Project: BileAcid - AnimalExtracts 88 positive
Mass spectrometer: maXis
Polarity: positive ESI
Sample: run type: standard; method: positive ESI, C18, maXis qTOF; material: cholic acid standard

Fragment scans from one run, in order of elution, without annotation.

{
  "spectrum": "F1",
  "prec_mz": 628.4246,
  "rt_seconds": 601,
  "ions": [[249.0752,0.14],[267.0876,0.10],[355.2823,0.13],[356.2837,0.10],[529.3210,0.15],[530.3273,0.17],[531.3196,0.14],[572.3747,0.50],[573.3701,0.23],[574.3662,0.15],[585.3805,0.09],[605.4154,0.10],[625.5342,1.00],[626.5373,0.54]]
}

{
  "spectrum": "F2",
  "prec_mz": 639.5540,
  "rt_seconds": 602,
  "ions": [[239.1470,0.02],[283.2612,0.02],[422.2406,0.02],[637.3622,0.02],[637.5446,0.05],[639.5560,1.00]]
}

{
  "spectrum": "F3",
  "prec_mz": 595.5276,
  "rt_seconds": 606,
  "ions": [[123.0447,0.02],[190.9010,0.03],[190.9670,0.02],[259.0618,0.02],[262.0189,0.02],[300.9079,0.02],[309.3225,0.03],[310.3083,0.16],[327.1876,0.02],[338.3340,0.03],[413.3176,0.02],[431.2760,0.03],[595.5236,1.00]]
}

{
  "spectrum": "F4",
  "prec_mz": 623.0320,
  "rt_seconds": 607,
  "ions": [[289.9444,0.09],[331.9546,0.11],[351.9631,0.09],[393.9736,0.21],[413.9803,0.16],[415.9714,0.15],[455.9865,0.19],[457.9876,0.10],[475.9933,0.22],[477.9924,0.37],[540.0074,0.95],[541.0094,0.12],[558.0139,0.35],[623.0303,1.00]]
}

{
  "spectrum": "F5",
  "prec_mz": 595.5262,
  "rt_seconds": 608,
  "ions": [[304.9739,0.01],[310.3140,0.06],[311.3227,0.03],[365.2652,0.01],[399.3184,0.01],[517.3668,0.01],[593.3642,0.02],[593.5132,0.01],[595.5270,1.00]]
}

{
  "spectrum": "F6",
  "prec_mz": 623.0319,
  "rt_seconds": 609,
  "ions": [[289.9418,0.06],[331.9526,0.12],[351.9623,0.07],[393.9704,0.24],[395.9684,0.05],[413.9768,0.11],[415.9735,0.16],[455.9868,0.20],[475.9959,0.18],[477.9880,0.31],[540.0049,0.88],[541.0107,0.11],[558.0161,0.28],[623.0309,1.00]]
}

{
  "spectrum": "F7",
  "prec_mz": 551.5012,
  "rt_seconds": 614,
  "ions": [[183.0475,0.03],[228.9910,0.03],[282.2786,0.05],[296.2881,0.04],[311.1394,0.03],[313.2817,0.03],[355.2778,0.03],[421.0962,0.03],[494.9883,0.03],[549.3647,0.03],[551.4997,1.00]]
}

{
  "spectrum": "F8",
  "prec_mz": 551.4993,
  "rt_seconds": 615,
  "ions": [[97.0996,0.01],[166.9295,0.01],[181.0775,0.01],[184.9837,0.02],[203.0626,0.01],[215.0504,0.02],[216.8902,0.01],[282.2795,0.04],[296.2942,0.01],[302.9470,0.01],[369.3003,0.01],[491.3143,0.01],[493.3438,0.02],[551.4998,1.00]]
}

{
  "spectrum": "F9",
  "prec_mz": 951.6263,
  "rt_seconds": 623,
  "ions": [[229.1464,0.03],[317.1629,0.08],[318.1567,0.12],[373.2188,0.07],[374.2196,0.06],[375.2291,0.05],[430.2786,0.05],[529.0918,0.03],[548.9822,0.03],[619.1732,0.03],[881.3819,0.03],[951.6342,1.00]]
}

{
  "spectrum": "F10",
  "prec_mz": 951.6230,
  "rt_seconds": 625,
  "ions": [[237.1073,0.02],[248.0265,0.02],[289.1271,0.02],[317.1572,0.12],[318.1598,0.02],[319.1594,0.02],[373.2144,0.11],[374.2138,0.04],[389.2416,0.02],[429.2792,0.02],[547.9724,0.02],[698.9951,0.02],[951.6268,1.00]]
}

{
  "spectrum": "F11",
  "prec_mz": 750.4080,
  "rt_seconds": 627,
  "ions": [[175.0297,0.04],[223.0894,0.03],[354.9727,0.04],[584.9869,0.04],[685.4213,0.04],[693.3474,0.04],[709.3791,1.00],[710.3856,0.61],[711.3754,0.74],[712.3892,0.23],[713.4009,0.04],[750.4102,0.04]]
}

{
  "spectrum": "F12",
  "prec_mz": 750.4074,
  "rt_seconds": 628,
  "ions": [[693.3541,0.02],[709.3810,1.00],[710.3839,0.51],[711.3787,0.50],[712.3845,0.15],[747.5531,0.04]]
}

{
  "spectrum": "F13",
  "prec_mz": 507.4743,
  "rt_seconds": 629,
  "ions": [[164.9188,0.04],[272.9550,0.04],[280.9176,0.04],[418.1706,0.05],[470.2532,0.05],[505.3338,0.06],[505.3936,0.06],[507.4740,1.00]]
}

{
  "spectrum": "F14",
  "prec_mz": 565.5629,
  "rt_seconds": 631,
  "ions": [[133.9801,0.07],[158.9706,0.06],[222.9754,0.07],[281.2899,0.20],[282.2783,1.00],[283.2815,0.18],[299.3080,0.12],[309.3268,0.12],[310.3090,0.93],[311.3166,0.14],[312.3200,0.07],[321.1364,0.06],[327.3387,0.15],[563.3847,0.13]]
}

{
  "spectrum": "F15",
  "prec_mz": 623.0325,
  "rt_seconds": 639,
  "ions": [[331.9547,0.19],[351.9605,0.10],[353.9553,0.09],[393.9711,0.23],[413.9809,0.14],[415.9794,0.15],[455.9858,0.24],[475.9928,0.22],[477.9882,0.46],[540.0061,1.00],[541.0128,0.18],[558.0192,0.42],[621.4213,0.14],[623.0338,0.86]]
}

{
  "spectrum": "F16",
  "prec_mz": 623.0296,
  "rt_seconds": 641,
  "ions": [[269.9360,0.08],[287.9469,0.08],[331.9539,0.11],[351.9575,0.11],[393.9705,0.14],[413.9752,0.12],[415.9725,0.20],[455.9873,0.18],[475.9968,0.16],[477.9873,0.34],[540.0021,0.93],[541.0070,0.10],[558.0166,0.28],[623.0290,1.00]]
}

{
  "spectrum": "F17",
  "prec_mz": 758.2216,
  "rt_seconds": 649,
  "ions": [[167.0593,0.29],[168.0582,0.12],[225.0417,0.16],[239.0957,0.39],[240.0959,0.11],[299.0620,1.00],[300.0638,0.18],[344.9724,0.13],[355.0707,0.37],[359.0310,0.53],[360.0258,0.22],[415.0349,0.19],[416.0374,0.22],[429.0867,0.17]]
}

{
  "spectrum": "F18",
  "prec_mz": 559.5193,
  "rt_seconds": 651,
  "ions": [[176.0690,0.06],[183.0809,0.07],[242.8976,0.07],[290.9497,0.05],[559.5172,1.00]]
}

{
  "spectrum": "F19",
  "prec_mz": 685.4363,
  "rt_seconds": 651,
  "ions": [[123.0407,0.06],[151.0051,0.05],[153.9861,0.06],[230.0958,0.06],[280.9999,0.06],[290.9608,0.06],[353.1889,0.05],[685.4299,1.00]]
}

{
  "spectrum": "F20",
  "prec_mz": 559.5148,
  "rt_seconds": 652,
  "ions": [[142.9451,0.05],[152.0020,0.05],[359.1381,0.05],[404.9680,0.05],[442.9434,0.05],[448.0335,0.05],[462.9428,0.04],[559.5176,1.00]]
}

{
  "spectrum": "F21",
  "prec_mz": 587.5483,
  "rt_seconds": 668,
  "ions": [[135.9728,0.05],[191.1080,0.03],[247.2099,0.03],[432.9919,0.04],[433.2553,0.03],[519.2730,0.04],[541.3152,0.03],[569.3254,0.03],[585.3120,0.03],[587.5477,1.00]]
}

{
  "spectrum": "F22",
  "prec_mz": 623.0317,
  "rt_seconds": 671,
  "ions": [[289.9482,0.12],[331.9607,0.10],[351.9598,0.10],[393.9730,0.16],[413.9798,0.16],[415.9789,0.10],[455.9818,0.13],[475.9948,0.21],[477.9860,0.31],[540.0084,1.00],[541.0200,0.09],[558.0184,0.20],[621.4120,0.11],[623.0338,0.89]]
}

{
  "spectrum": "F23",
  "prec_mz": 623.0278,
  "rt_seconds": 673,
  "ions": [[329.9573,0.09],[331.9519,0.15],[393.9713,0.16],[413.9827,0.19],[415.9713,0.11],[455.9884,0.16],[457.9817,0.10],[475.9978,0.28],[477.9897,0.28],[540.0073,0.93],[541.0088,0.10],[558.0190,0.28],[621.4269,0.12],[623.0325,1.00]]
}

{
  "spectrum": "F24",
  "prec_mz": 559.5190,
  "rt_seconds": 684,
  "ions": [[125.0247,0.07],[131.0125,0.06],[175.0336,0.06],[283.2671,0.06],[319.1861,0.05],[354.9765,0.06],[365.2261,0.05],[461.2780,0.06],[559.5172,1.00]]
}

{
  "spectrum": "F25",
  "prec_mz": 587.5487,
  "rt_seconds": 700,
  "ions": [[121.0973,0.05],[159.0566,0.05],[161.0143,0.06],[213.0119,0.07],[587.5484,1.00]]
}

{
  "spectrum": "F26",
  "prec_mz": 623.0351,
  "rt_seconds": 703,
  "ions": [[349.9681,0.10],[351.9592,0.12],[352.9503,0.11],[353.9543,0.10],[393.9765,0.26],[415.9745,0.16],[455.9912,0.22],[475.9930,0.26],[477.9880,0.28],[540.0078,1.00],[541.0069,0.16],[558.0184,0.40],[621.4224,0.15],[623.0318,0.85]]
}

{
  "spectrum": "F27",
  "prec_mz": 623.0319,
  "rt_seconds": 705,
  "ions": [[287.9457,0.09],[331.9548,0.13],[393.9665,0.15],[395.9672,0.09],[413.9670,0.10],[415.9818,0.24],[455.9861,0.28],[476.0007,0.22],[477.9935,0.46],[540.0102,1.00],[541.0016,0.13],[558.0123,0.21],[621.4222,0.13],[623.0344,0.93]]
}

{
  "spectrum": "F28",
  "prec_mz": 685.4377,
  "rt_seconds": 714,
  "ions": [[146.9393,0.07],[158.9664,0.08],[189.0495,0.07],[226.9448,0.08],[284.9709,0.06],[396.9904,0.06],[415.2668,0.07],[614.9655,0.06],[615.5660,0.16],[619.4156,0.07],[683.4222,0.09],[685.4349,1.00]]
}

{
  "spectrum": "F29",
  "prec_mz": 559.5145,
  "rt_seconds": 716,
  "ions": [[235.9989,0.05],[338.1932,0.04],[500.2486,0.05],[559.5168,1.00]]
}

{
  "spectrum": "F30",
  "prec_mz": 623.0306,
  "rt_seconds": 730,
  "ions": [[216.9220,0.09],[289.9452,0.08],[331.9551,0.13],[353.9547,0.06],[393.9670,0.26],[413.9797,0.20],[415.9730,0.14],[455.9902,0.24],[475.9926,0.17],[477.9879,0.35],[540.0078,0.88],[541.0093,0.11],[558.0164,0.31],[623.0317,1.00]]
}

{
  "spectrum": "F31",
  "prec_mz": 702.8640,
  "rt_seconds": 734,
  "ions": [[158.9650,0.21],[226.9513,1.00],[227.9565,0.03],[294.9406,0.03],[362.9299,0.11],[430.9135,0.02]]
}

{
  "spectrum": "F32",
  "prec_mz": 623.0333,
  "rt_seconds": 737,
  "ions": [[289.9453,0.06],[331.9530,0.13],[351.9630,0.09],[393.9719,0.25],[413.9771,0.12],[415.9729,0.13],[455.9875,0.21],[457.9852,0.08],[475.9915,0.20],[477.9881,0.39],[540.0057,1.00],[541.0076,0.13],[558.0186,0.28],[623.0328,0.95]]
}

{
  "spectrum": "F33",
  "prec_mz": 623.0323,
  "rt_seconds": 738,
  "ions": [[289.9463,0.07],[331.9543,0.10],[351.9591,0.08],[393.9715,0.21],[413.9773,0.15],[415.9726,0.12],[455.9893,0.18],[457.9839,0.07],[475.9950,0.20],[477.9901,0.37],[540.0070,1.00],[541.0104,0.10],[558.0160,0.31],[623.0328,0.98]]
}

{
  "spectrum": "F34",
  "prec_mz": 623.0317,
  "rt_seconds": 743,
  "ions": [[289.9433,0.06],[331.9532,0.09],[351.9602,0.06],[393.9696,0.21],[413.9767,0.13],[415.9710,0.13],[455.9872,0.17],[457.9851,0.06],[475.9933,0.22],[477.9878,0.38],[540.0043,0.98],[541.0090,0.12],[558.0169,0.35],[623.0314,1.00]]
}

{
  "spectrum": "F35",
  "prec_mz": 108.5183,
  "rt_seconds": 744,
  "ions": [[98.9647,0.99],[101.9484,1.00]]
}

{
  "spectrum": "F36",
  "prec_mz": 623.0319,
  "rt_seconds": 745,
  "ions": [[289.9445,0.08],[331.9540,0.11],[351.9591,0.09],[393.9708,0.20],[413.9766,0.14],[415.9732,0.15],[455.9877,0.20],[457.9829,0.07],[475.9944,0.26],[477.9902,0.37],[540.0065,1.00],[541.0087,0.11],[558.0151,0.30],[623.0321,0.92]]
}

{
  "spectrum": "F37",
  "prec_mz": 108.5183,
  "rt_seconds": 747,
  "ions": [[95.9527,0.52],[98.9641,0.63],[99.9466,1.00],[101.9505,0.77]]
}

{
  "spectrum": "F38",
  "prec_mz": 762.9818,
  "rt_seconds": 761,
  "ions": [[540.0128,0.30],[564.0370,0.15],[602.0188,0.83],[622.0366,0.14],[675.9708,0.18],[677.9630,1.00],[678.9687,0.18],[695.9745,0.87],[696.9628,0.20],[705.9891,0.14],[721.9520,0.62],[722.9531,0.19],[739.9657,0.82],[740.9579,0.18]]
}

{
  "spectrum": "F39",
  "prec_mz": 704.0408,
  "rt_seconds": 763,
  "ions": [[210.9292,0.04],[248.8996,0.05],[250.9315,0.08],[314.8593,0.07],[602.0195,0.21],[622.0306,0.10],[644.0090,1.00],[645.0167,0.18],[646.0176,0.04],[650.0011,0.04],[677.9921,0.04]]
}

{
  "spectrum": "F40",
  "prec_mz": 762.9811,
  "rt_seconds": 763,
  "ions": [[540.0042,0.49],[564.0323,0.11],[602.0231,0.59],[622.0306,0.19],[675.9589,0.12],[677.9622,0.94],[693.9606,0.13],[695.9742,1.00],[696.9791,0.12],[705.9923,0.13],[721.9544,0.58],[722.9506,0.10],[739.9678,0.74],[740.9658,0.20]]
}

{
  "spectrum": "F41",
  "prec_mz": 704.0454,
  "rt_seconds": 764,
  "ions": [[265.0221,0.04],[266.9135,0.07],[279.8753,0.05],[400.8910,0.04],[493.1433,0.05],[573.5333,0.05],[573.6069,0.05],[602.0204,0.23],[603.0512,0.08],[622.0245,0.26],[644.0101,1.00],[645.0126,0.17],[646.0098,0.07],[685.9699,0.08]]
}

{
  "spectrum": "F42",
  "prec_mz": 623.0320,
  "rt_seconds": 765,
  "ions": [[289.9438,0.06],[331.9545,0.09],[351.9602,0.07],[393.9702,0.21],[413.9764,0.13],[415.9730,0.14],[455.9872,0.18],[457.9830,0.06],[475.9931,0.20],[477.9896,0.36],[540.0063,0.97],[541.0101,0.11],[558.0165,0.34],[623.0319,1.00]]
}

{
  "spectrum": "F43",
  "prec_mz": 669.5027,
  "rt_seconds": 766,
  "ions": [[468.2092,0.05],[477.9787,0.04],[489.9454,0.04],[521.1671,0.05],[540.0121,0.08],[547.3412,0.04],[581.9994,0.04],[583.0167,0.05],[602.0157,0.27],[622.0248,1.00],[623.0344,0.17],[640.9906,0.04],[642.0171,0.04],[648.9886,0.08]]
}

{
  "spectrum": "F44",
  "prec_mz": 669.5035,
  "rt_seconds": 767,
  "ions": [[250.9384,0.02],[478.0002,0.04],[519.9991,0.04],[522.6870,0.02],[539.9994,0.10],[582.0322,0.03],[587.6706,0.03],[602.0259,0.25],[603.0297,0.04],[622.0306,1.00],[623.0308,0.23],[624.0328,0.05],[640.9886,0.03],[649.0005,0.03]]
}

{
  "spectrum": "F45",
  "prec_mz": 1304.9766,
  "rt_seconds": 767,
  "ions": [[248.9035,0.05],[266.9211,0.05],[622.0292,0.27],[623.0372,0.05],[644.0235,0.06],[683.9363,0.09],[685.9511,0.05],[701.9615,1.00],[702.9605,0.20],[703.9537,0.42],[704.9543,0.10],[711.9433,0.09],[718.8197,0.05],[1304.9633,0.25]]
}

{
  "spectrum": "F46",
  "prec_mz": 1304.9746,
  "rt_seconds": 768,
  "ions": [[622.0283,0.40],[623.0375,0.06],[683.9559,0.14],[684.9579,0.05],[685.9424,0.07],[701.9608,1.00],[702.9633,0.20],[703.9585,0.51],[704.9636,0.11],[711.9432,0.11],[724.9595,0.04],[831.1207,0.05],[894.5262,0.06],[1304.9818,0.21]]
}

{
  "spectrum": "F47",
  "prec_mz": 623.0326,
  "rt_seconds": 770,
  "ions": [[289.9433,0.07],[331.9543,0.12],[351.9612,0.08],[393.9703,0.24],[413.9768,0.14],[415.9730,0.14],[455.9873,0.18],[457.9844,0.07],[475.9935,0.22],[477.9889,0.40],[540.0062,0.98],[541.0085,0.12],[558.0170,0.33],[623.0322,1.00]]
}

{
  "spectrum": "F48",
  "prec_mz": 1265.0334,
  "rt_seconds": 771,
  "ions": [[622.0255,0.27],[644.0102,1.00],[645.0107,0.13],[646.0338,0.04],[721.9527,0.03],[815.7029,0.03],[820.6360,0.03],[828.6754,0.02],[887.2470,0.03],[919.7403,0.03],[989.4490,0.03]]
}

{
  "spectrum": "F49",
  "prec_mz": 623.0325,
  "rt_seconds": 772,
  "ions": [[331.9535,0.12],[351.9593,0.08],[393.9711,0.21],[413.9772,0.14],[415.9730,0.14],[455.9878,0.18],[457.9827,0.06],[475.9940,0.22],[477.9895,0.37],[478.9884,0.05],[540.0058,1.00],[541.0093,0.12],[558.0169,0.31],[623.0321,0.99]]
}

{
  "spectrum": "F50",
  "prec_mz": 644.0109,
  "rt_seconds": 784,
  "ions": [[204.9711,0.05],[250.9957,0.05],[279.8875,0.05],[371.9661,0.05],[455.9771,0.06],[476.7490,0.05],[517.9976,0.09],[519.9872,0.06],[540.0063,0.06],[582.0105,0.08],[602.0255,0.45],[603.0223,0.08],[619.9783,0.05],[644.0146,1.00]]
}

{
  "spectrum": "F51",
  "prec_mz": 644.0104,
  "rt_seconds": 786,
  "ions": [[433.0098,0.05],[455.9985,0.06],[540.0073,0.14],[542.0284,0.06],[545.6515,0.05],[562.0076,0.07],[582.0242,0.15],[602.0233,0.39],[603.0184,0.14],[604.0212,0.06],[637.9797,0.09],[639.9608,0.05],[640.9991,0.06],[644.0153,1.00]]
}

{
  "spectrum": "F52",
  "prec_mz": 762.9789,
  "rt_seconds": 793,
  "ions": [[539.9987,0.17],[602.0205,0.46],[622.0333,0.09],[677.9628,0.44],[678.9784,0.13],[693.9734,0.15],[695.9697,1.00],[696.9802,0.15],[705.9886,0.13],[711.9717,0.11],[719.9545,0.10],[721.9515,0.53],[722.9581,0.20],[739.9615,0.47]]
}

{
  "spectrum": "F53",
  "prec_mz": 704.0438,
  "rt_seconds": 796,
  "ions": [[475.9958,0.04],[549.1496,0.04],[602.0235,0.30],[611.9717,0.06],[622.0509,0.07],[644.0147,1.00],[645.0153,0.26],[646.0377,0.06],[685.9515,0.05],[685.9819,0.06]]
}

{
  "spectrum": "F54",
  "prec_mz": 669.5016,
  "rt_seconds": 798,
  "ions": [[303.1457,0.04],[393.9712,0.05],[477.9927,0.05],[539.9993,0.05],[582.0578,0.03],[602.0266,0.29],[622.0290,1.00],[623.0302,0.26],[624.0380,0.04],[639.0078,0.04],[640.9946,0.04],[648.9917,0.04]]
}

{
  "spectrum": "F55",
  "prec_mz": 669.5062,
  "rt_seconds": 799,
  "ions": [[520.0021,0.07],[540.0087,0.12],[541.0153,0.03],[558.0154,0.04],[582.0046,0.04],[602.0118,0.12],[603.0257,0.07],[622.0311,1.00],[623.0375,0.11],[641.0048,0.04],[648.9848,0.05],[657.9824,0.06]]
}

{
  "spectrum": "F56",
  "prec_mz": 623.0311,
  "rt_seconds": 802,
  "ions": [[289.9435,0.06],[331.9543,0.10],[351.9600,0.06],[393.9705,0.20],[413.9761,0.12],[415.9717,0.12],[455.9876,0.18],[457.9830,0.06],[475.9932,0.20],[477.9885,0.33],[540.0059,0.90],[541.0092,0.11],[558.0153,0.31],[623.0300,1.00]]
}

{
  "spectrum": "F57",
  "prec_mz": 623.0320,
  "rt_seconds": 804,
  "ions": [[289.9430,0.06],[331.9553,0.12],[351.9584,0.08],[393.9704,0.22],[413.9741,0.14],[415.9723,0.13],[455.9870,0.20],[457.9861,0.05],[475.9942,0.20],[477.9887,0.36],[540.0056,0.97],[541.0104,0.11],[558.0165,0.31],[623.0304,1.00]]
}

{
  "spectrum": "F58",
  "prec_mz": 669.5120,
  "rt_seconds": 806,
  "ions": [[289.9562,0.04],[351.9674,0.06],[393.9654,0.03],[455.9890,0.04],[540.0029,0.14],[582.0182,0.04],[602.0255,0.12],[603.0200,0.04],[604.0295,0.06],[622.0292,1.00],[623.0398,0.12],[624.0374,0.07]]
}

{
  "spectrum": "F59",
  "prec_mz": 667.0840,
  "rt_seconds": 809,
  "ions": [[393.9596,0.04],[413.9846,0.03],[415.9841,0.04],[475.9882,0.03],[540.0018,0.16],[543.0121,0.03],[557.9988,0.05],[581.9979,0.03],[602.0216,0.06],[622.0258,1.00],[623.0346,0.17],[624.0517,0.04]]
}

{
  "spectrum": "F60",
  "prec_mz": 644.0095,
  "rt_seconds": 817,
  "ions": [[125.9925,0.05],[250.9640,0.06],[311.0016,0.06],[350.9579,0.07],[437.9953,0.06],[518.0141,0.06],[538.0109,0.07],[540.0106,0.07],[582.0165,0.13],[602.0240,0.50],[603.0153,0.12],[644.0179,1.00]]
}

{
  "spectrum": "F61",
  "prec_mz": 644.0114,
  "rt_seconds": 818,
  "ions": [[162.9115,0.04],[477.9899,0.08],[517.9991,0.08],[539.9949,0.04],[542.0029,0.06],[582.0139,0.05],[602.0359,0.35],[603.0189,0.06],[604.0338,0.05],[644.0087,1.00]]
}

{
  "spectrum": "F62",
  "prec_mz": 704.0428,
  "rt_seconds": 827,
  "ions": [[393.9637,0.03],[520.0237,0.04],[582.0082,0.08],[602.0322,0.16],[623.0511,0.03],[644.0099,1.00],[645.0170,0.14],[657.9822,0.04],[677.9722,0.04],[685.9808,0.06]]
}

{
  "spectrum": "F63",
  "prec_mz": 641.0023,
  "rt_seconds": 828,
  "ions": [[315.9470,0.04],[435.9726,0.04],[450.8165,0.04],[477.9807,0.04],[517.9976,0.07],[540.0022,0.05],[582.0037,0.04],[587.2240,0.05],[602.0234,1.00],[603.0291,0.09],[637.9633,0.04],[641.0055,0.18]]
}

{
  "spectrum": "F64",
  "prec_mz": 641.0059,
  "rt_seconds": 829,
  "ions": [[249.9198,0.04],[540.0008,0.04],[582.0108,0.15],[602.0253,1.00],[603.0283,0.15],[619.9668,0.03],[624.4907,0.04],[637.9668,0.04],[641.0092,0.14]]
}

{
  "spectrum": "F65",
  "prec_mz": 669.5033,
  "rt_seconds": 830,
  "ions": [[309.9843,0.04],[540.0106,0.11],[541.0048,0.04],[582.0104,0.07],[602.0179,0.16],[622.0286,1.00],[623.0323,0.28],[641.5205,0.05],[648.5166,0.03]]
}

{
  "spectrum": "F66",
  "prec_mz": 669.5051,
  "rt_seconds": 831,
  "ions": [[459.8643,0.04],[477.9847,0.04],[540.0070,0.04],[582.0175,0.04],[602.0190,0.14],[622.0292,1.00],[623.0362,0.19],[624.0486,0.04],[641.0055,0.07],[648.9748,0.09]]
}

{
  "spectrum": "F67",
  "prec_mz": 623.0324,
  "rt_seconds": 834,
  "ions": [[289.9455,0.07],[331.9549,0.12],[351.9608,0.09],[393.9710,0.23],[413.9774,0.14],[415.9730,0.14],[455.9879,0.19],[457.9833,0.06],[475.9944,0.25],[477.9909,0.37],[540.0068,0.99],[541.0095,0.12],[558.0178,0.36],[623.0330,1.00]]
}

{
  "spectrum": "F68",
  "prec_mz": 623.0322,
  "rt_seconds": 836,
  "ions": [[289.9437,0.07],[331.9530,0.11],[351.9604,0.10],[393.9709,0.22],[413.9766,0.14],[415.9733,0.15],[455.9882,0.19],[457.9860,0.06],[475.9937,0.21],[477.9889,0.37],[540.0059,1.00],[541.0097,0.12],[558.0174,0.34],[623.0322,0.99]]
}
